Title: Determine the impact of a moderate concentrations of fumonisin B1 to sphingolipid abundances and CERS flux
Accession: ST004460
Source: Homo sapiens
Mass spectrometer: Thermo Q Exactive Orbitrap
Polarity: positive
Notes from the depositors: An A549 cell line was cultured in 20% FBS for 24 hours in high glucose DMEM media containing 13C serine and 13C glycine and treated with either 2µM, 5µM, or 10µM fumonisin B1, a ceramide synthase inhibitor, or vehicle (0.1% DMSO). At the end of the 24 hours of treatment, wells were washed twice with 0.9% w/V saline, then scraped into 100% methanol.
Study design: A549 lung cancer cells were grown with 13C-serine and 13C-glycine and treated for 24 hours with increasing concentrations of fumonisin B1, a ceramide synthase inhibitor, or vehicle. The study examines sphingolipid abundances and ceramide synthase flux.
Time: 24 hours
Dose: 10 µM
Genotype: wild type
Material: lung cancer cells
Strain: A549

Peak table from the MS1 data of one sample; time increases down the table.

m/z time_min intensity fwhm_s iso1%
716.620 14.12 1.5e5 9 -
942.694 14.13 3.5e5 8 61
832.681 14.13 2.1e5 9 53
1278.334 14.14 1.9e5 9 -
637.625 14.15 3.5e5 5 33
1279.336 14.15 2.4e5 10 100
646.642 14.15 2.0e5 5 -
945.734 14.16 2.0e5 25 -
922.719 14.17 4.5e5 9 26
846.294 14.18 4.9e5 4 71
786.638 14.19 4.1e5 9 54
680.634 14.20 1.8e6 17 -
377.399 14.20 9.5e5 16 13
783.758 14.20 2.0e5 8 51
778.802 14.21 2.3e5 7 57
682.640 14.21 1.7e5 15 -
681.637 14.23 7.8e5 18 -
986.819 14.23 1.5e5 18 -
1414.978 14.26 4.1e5 8 90
1419.933 14.26 2.0e5 8 -
858.696 14.27 5.6e5 17 56
1332.240 14.27 2.0e5 16 63
1327.284 14.28 4.7e5 14 -
805.689 14.28 1.6e5 8 -
946.729 14.29 2.7e5 12 64
1420.936 14.29 2.1e5 7 -
842.737 14.29 2.6e5 6 -
1331.236 14.29 1.9e5 15 -
804.685 14.30 3.2e5 9 -
828.686 14.30 3.0e5 10 52
864.719 14.30 2.4e5 5 -
1326.281 14.31 5.0e5 13 -
1328.288 14.31 2.3e5 14 36
903.822 14.31 2.0e5 18 -
933.790 14.31 1.9e5 36 -
621.630 14.31 1.9e5 6 40
862.712 14.31 1.7e5 6 60
928.834 14.32 1.3e6 43 -
930.840 14.32 2.9e5 37 -
840.730 14.32 2.0e5 7 76
812.654 14.32 1.6e5 7 55
992.772 14.33 2.6e5 12 65
653.620 14.33 1.5e5 6 48
881.744 14.34 1.9e5 11 -
1365.965 14.35 3.8e5 8 45
690.567 14.35 1.8e5 19 -
1369.917 14.37 2.5e5 8 80
1347.935 14.37 1.5e5 7 80
1319.237 14.38 9.6e5 14 98
898.787 14.38 7.8e5 21 -
1364.962 14.38 4.4e5 7 -
1590.443 14.38 3.4e5 5 147
689.564 14.38 3.2e5 18 -
929.837 14.39 8.2e5 51 -
884.712 14.39 7.0e5 12 56
897.633 14.39 1.7e5 5 50
1324.192 14.40 3.5e5 15 122
1322.247 14.41 1.7e5 12 -
854.701 14.42 2.1e5 12 -
558.559 14.42 2.0e5 5 -
979.853 14.45 9.0e5 30 -
830.701 14.45 8.5e5 11 49
974.819 14.45 7.9e5 82 67
917.837 14.45 1.9e5 71 -
664.651 14.46 1.8e5 5 -
983.805 14.46 1.8e5 28 -
1945.526 14.46 1.7e5 40 -
919.759 14.48 2.4e5 36 -
968.772 14.49 5.4e5 14 68
1441.996 14.49 2.7e5 10 -
806.724 14.49 1.7e5 36 -
690.608 14.50 2.6e5 5 46
923.731 14.50 2.5e5 10 37
556.530 14.50 2.2e5 5 41
617.634 14.50 1.8e5 6 -
651.648 14.50 1.3e6 6 -
673.630 14.50 7.8e5 6 -
913.805 14.50 2.5e5 27 -
1355.372 14.50 2.5e5 10 -
1325.235 14.50 2.2e5 5 69
633.638 14.51 1.8e6 6 -
650.645 14.51 1.5e6 6 -
672.627 14.51 1.1e6 5 -
1440.992 14.51 3.4e5 8 -
1439.895 14.51 1.7e5 8 103
970.777 14.51 1.6e5 14 -
1871.506 14.51 1.5e5 43 -
843.732 14.52 1.8e6 10 67
978.850 14.52 1.2e6 31 -
1350.374 14.52 7.0e5 10 -
922.727 14.52 4.5e5 10 -
616.630 14.52 4.2e5 5 -
865.714 14.52 3.7e5 9 79
942.756 14.52 2.8e5 18 76
908.711 14.52 2.5e5 8 84
1395.932 14.53 1.1e6 8 90
1373.950 14.53 7.2e5 8 90
867.721 14.53 5.2e5 9 29
656.583 14.53 4.7e5 10 -
1417.914 14.53 4.1e5 8 86
